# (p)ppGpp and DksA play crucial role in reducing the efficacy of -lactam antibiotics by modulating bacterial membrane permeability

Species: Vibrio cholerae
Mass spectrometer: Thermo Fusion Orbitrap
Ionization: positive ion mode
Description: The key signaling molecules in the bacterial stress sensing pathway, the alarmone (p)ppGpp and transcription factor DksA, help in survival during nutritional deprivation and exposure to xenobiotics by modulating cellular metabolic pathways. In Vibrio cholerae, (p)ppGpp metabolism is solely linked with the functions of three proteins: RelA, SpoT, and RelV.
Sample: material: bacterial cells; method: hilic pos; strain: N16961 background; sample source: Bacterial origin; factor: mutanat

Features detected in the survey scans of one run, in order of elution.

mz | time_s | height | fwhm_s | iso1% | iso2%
343.2246 | 428 | 8.2e3 | 11 | - | -
314.8448 | 430 | 4.5e4 | 5 | - | -
454.8326 | 430 | 3.8e4 | 9 | - | -
416.8955 | 430 | 2.9e4 | 9 | - | -
396.7906 | 430 | 2.0e4 | 5 | - | -
358.8536 | 430 | 1.8e4 | 7 | - | -
552.8096 | 430 | 1.6e4 | 7 | - | -
400.8818 | 430 | 1.3e4 | 7 | - | -
470.8639 | 430 | 1.2e4 | 7 | - | -
316.8431 | 430 | 1.2e4 | 7 | - | -
398.7698 | 430 | 1.1e4 | 11 | - | -
89.1075 | 432 | 2.0e4 | 21 | - | -
318.9002 | 434 | 4.7e4 | 7 | - | -
602.9225 | 435 | 5.7e4 | 9 | - | -
438.9164 | 435 | 5.6e4 | 11 | - | -
542.9274 | 435 | 5.3e4 | 9 | - | -
164.9300 | 435 | 3.9e4 | 26 | - | -
246.9331 | 435 | 3.4e4 | 7 | - | -
142.9481 | 435 | 3.1e4 | 11 | - | -
564.9094 | 435 | 3.1e4 | 9 | - | -
80.9480 | 437 | 5.7e4 | 23 | - | -
543.9416 | 437 | 5.4e4 | 12 | - | -
727.4378 | 437 | 5.4e4 | 14 | 110 | -
794.9235 | 437 | 5.2e4 | 17 | - | -
432.9219 | 437 | 5.0e4 | 12 | - | -
202.9435 | 437 | 4.7e4 | 10 | - | -
719.9288 | 437 | 4.3e4 | 7 | - | -
706.9331 | 437 | 3.9e4 | 17 | - | -
712.9204 | 437 | 3.8e4 | 17 | - | -
630.9171 | 437 | 3.6e4 | 17 | - | -
492.9425 | 437 | 3.5e4 | 17 | - | -
788.9363 | 437 | 3.4e4 | 17 | - | -
637.9251 | 437 | 3.4e4 | 10 | - | -
943.9250 | 437 | 3.4e4 | 7 | - | -
952.9432 | 437 | 3.3e4 | 17 | - | -
873.9021 | 437 | 2.9e4 | 7 | - | -
876.9268 | 437 | 2.9e4 | 14 | - | -
548.9145 | 437 | 2.6e4 | 9 | - | -
608.9356 | 437 | 2.3e4 | 10 | - | -
842.9351 | 439 | 5.4e4 | 14 | - | -
789.9519 | 439 | 4.6e4 | 14 | - | -
567.9490 | 439 | 4.4e4 | 14 | - | -
902.9233 | 439 | 4.4e4 | 10 | - | -
801.9318 | 439 | 4.2e4 | 9 | - | -
924.9381 | 439 | 3.8e4 | 14 | - | -
604.4333 | 439 | 3.3e4 | 14 | - | -
104.9790 | 439 | 2.9e4 | 17 | - | -
661.9318 | 439 | 2.8e4 | 12 | - | -
268.7406 | 439 | 2.6e4 | 12 | - | -
273.1671 | 439 | 1.6e4 | 12 | - | -
830.9523 | 441 | 5.7e4 | 10 | - | -
707.9484 | 441 | 5.6e4 | 14 | - | -
742.9672 | 441 | 5.6e4 | 17 | - | -
879.4633 | 441 | 5.4e4 | 12 | - | -
696.4688 | 441 | 5.3e4 | 12 | - | -
255.1568 | 441 | 5.0e4 | 21 | - | -
871.9543 | 441 | 4.7e4 | 14 | - | -
267.8305 | 441 | 4.7e4 | 16 | - | -
270.1745 | 441 | 4.6e4 | 16 | - | -
269.0554 | 441 | 4.4e4 | 12 | - | -
649.9520 | 441 | 4.3e4 | 10 | - | -
920.4649 | 441 | 4.3e4 | 12 | - | -
807.4927 | 441 | 4.1e4 | 10 | - | -
502.9712 | 441 | 3.9e4 | 16 | - | -
268.9575 | 441 | 3.8e4 | 14 | - | -
778.4717 | 441 | 3.1e4 | 12 | - | -
651.4967 | 441 | 2.9e4 | 9 | - | -
105.0048 | 441 | 2.6e4 | 14 | - | -
819.9761 | 441 | 2.5e4 | 9 | - | -
186.9715 | 441 | 2.4e4 | 14 | - | -
322.9702 | 441 | 2.4e4 | 12 | - | -
831.4530 | 441 | 2.4e4 | 10 | - | -
162.9510 | 441 | 2.4e4 | 19 | - | -
840.9853 | 441 | 2.0e4 | 9 | - | -
104.9820 | 441 | 2.0e4 | 14 | - | -
766.4909 | 442 | 5.1e4 | 10 | - | -
982.9789 | 442 | 4.8e4 | 10 | - | -
731.9559 | 442 | 4.6e4 | 12 | - | -
719.9740 | 442 | 4.4e4 | 12 | - | -
328.9542 | 442 | 4.1e4 | 17 | - | -
637.9711 | 442 | 4.1e4 | 12 | - | -
404.9731 | 442 | 4.0e4 | 14 | - | -
486.9766 | 442 | 3.9e4 | 12 | - | -
912.9559 | 442 | 3.8e4 | 10 | - | -
527.9780 | 442 | 3.6e4 | 12 | - | -
655.4669 | 442 | 3.5e4 | 10 | - | -
614.4663 | 442 | 3.4e4 | 12 | - | -
889.4971 | 442 | 3.1e4 | 9 | - | -
568.9795 | 442 | 3.0e4 | 12 | - | -
541.9515 | 442 | 3.0e4 | 17 | - | -
594.9756 | 442 | 2.4e4 | 9 | - | -
937.5060 | 444 | 5.7e4 | 7 | - | -
492.9601 | 444 | 4.1e4 | 14 | - | -
925.5250 | 444 | 3.8e4 | 7 | - | -
795.5127 | 444 | 3.7e4 | 7 | - | -
598.9906 | 444 | 3.7e4 | 16 | - | -
573.4641 | 444 | 3.4e4 | 14 | - | -
860.4750 | 444 | 2.8e4 | 7 | - | -
758.9818 | 444 | 2.7e4 | 9 | - | -
635.9776 | 444 | 2.2e4 | 9 | - | -
